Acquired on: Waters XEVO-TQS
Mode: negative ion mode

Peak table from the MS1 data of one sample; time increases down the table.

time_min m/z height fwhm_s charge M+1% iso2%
5.71 296.073 4.1e6 8 - - -
5.71 296.329 3.9e6 8 - - -
5.71 296.137 3.8e6 12 - - -
5.71 295.689 3.5e6 10 - - -
5.71 296.201 3.0e6 6 - - -
5.71 296.265 3.0e6 12 - - -
5.71 296.393 2.8e6 12 - - -
5.71 295.945 2.3e6 12 - - -
5.71 228.775 1.9e6 10 - - -
5.71 339.421 1.5e6 14 - - -
5.71 215.328 1.0e6 12 - - -
5.74 316.947 3.4e6 24 - - -
5.74 316.883 3.3e6 53 - - -
5.74 317.139 2.9e6 16 - - -
5.74 316.755 2.8e6 45 - - -
5.74 317.011 2.5e6 41 - - -
5.74 62.339 2.1e6 53 - - -
5.74 317.075 2.0e6 24 - - -
5.74 318.612 1.2e6 29 - - -
5.74 341.086 1.1e6 10 - - -
5.78 94.809 1.8e6 20 - - -
5.78 162.819 1.7e6 29 - - -
5.78 212.639 1.7e6 33 - - -
5.78 316.499 1.7e6 35 - - -
5.78 450.891 1.6e6 20 - - -
5.78 269.308 1.5e6 31 - - -
5.78 318.868 1.2e6 18 - - -
5.78 233.002 9.6e5 18 - - -
5.81 147.065 8.1e6 37 - - -
5.81 283.459 2.8e6 53 - - -
5.81 126.445 1.9e6 47 - - -
5.81 119.977 1.6e6 41 - - -
5.85 283.075 6.5e6 10 - - -
5.85 282.947 6.4e6 12 - - -
5.85 283.139 6.2e6 14 - - -
5.85 282.883 5.6e6 14 - - -
5.85 62.275 5.5e6 65 - - -
5.85 282.755 5.4e6 14 - - -
5.85 282.819 5.2e6 12 - - -
5.85 283.267 4.8e6 16 - - -
5.85 146.425 4.3e6 27 - - -
5.85 126.637 3.5e6 47 - - -
5.85 136.243 3.1e6 51 - - -
5.85 418.943 3.1e6 12 - - -
5.85 462.800 1.9e6 10 - - -
5.85 327.512 1.8e6 8 - - -
5.85 327.384 1.8e6 12 - - -
5.85 94.617 1.3e6 24 - - -
5.85 182.734 1.1e6 14 - - -
5.88 283.011 5.9e6 12 - - -
5.88 283.331 4.8e6 16 - - -
5.88 135.667 4.2e6 14 - - -
5.88 283.395 3.9e6 12 - - -
5.88 126.701 3.7e6 69 - - -
5.88 135.603 2.8e6 53 - - -
5.88 283.523 2.5e6 24 - - -
5.88 283.587 1.9e6 27 - - -
5.91 62.147 8.6e6 118 - - -
5.91 283.203 6.1e6 20 - - -
5.91 147.322 3.0e6 16 - - -
5.91 126.765 2.7e6 41 - - -
5.91 126.509 2.7e6 67 - - -
5.91 254.965 2.3e6 88 - - -
5.91 136.307 2.1e6 18 - - -
5.91 316.563 2.0e6 49 - - -
5.91 120.105 1.8e6 57 - - -
5.91 212.703 1.6e6 27 - - -
5.91 318.932 1.6e6 16 - - -
5.91 218.850 1.4e6 12 - - -
5.91 147.962 1.4e6 24 - - -
5.95 309.071 8.4e6 16 - - -
5.95 309.263 7.7e6 18 - - -
5.95 308.879 7.6e6 14 - - -
5.95 309.327 7.4e6 18 - - -
5.95 309.391 6.7e6 12 - - -
5.95 309.135 6.5e6 18 - - -
5.95 308.751 5.2e6 16 - - -
5.95 309.455 5.2e6 16 - - -
5.95 308.687 4.8e6 14 - - -
5.95 309.519 4.2e6 18 - - -
5.95 310.160 2.9e6 14 - - -
5.95 308.559 2.6e6 12 - - -
5.95 119.849 1.8e6 10 - - -
5.95 318.484 1.5e6 31 - - -
5.98 309.007 9.5e6 12 - - -
5.98 61.699 9.5e6 77 - - -
5.98 308.815 6.2e6 16 - - -
5.98 309.776 3.0e6 10 - - -
5.98 309.648 2.5e6 14 - - -
5.98 135.410 2.3e6 16 - - -
5.98 309.904 1.3e6 8 - - -
6.02 309.199 7.5e6 16 - - -
6.02 308.943 6.7e6 18 - - -
6.02 135.795 4.1e6 33 - - -
6.02 255.029 3.1e6 8 - - -
6.02 127.149 2.9e6 65 - - -
6.02 310.288 2.5e6 12 - - -
6.02 309.712 2.2e6 12 - - -
6.02 309.584 2.1e6 20 - - -
6.02 126.381 2.0e6 24 - - -
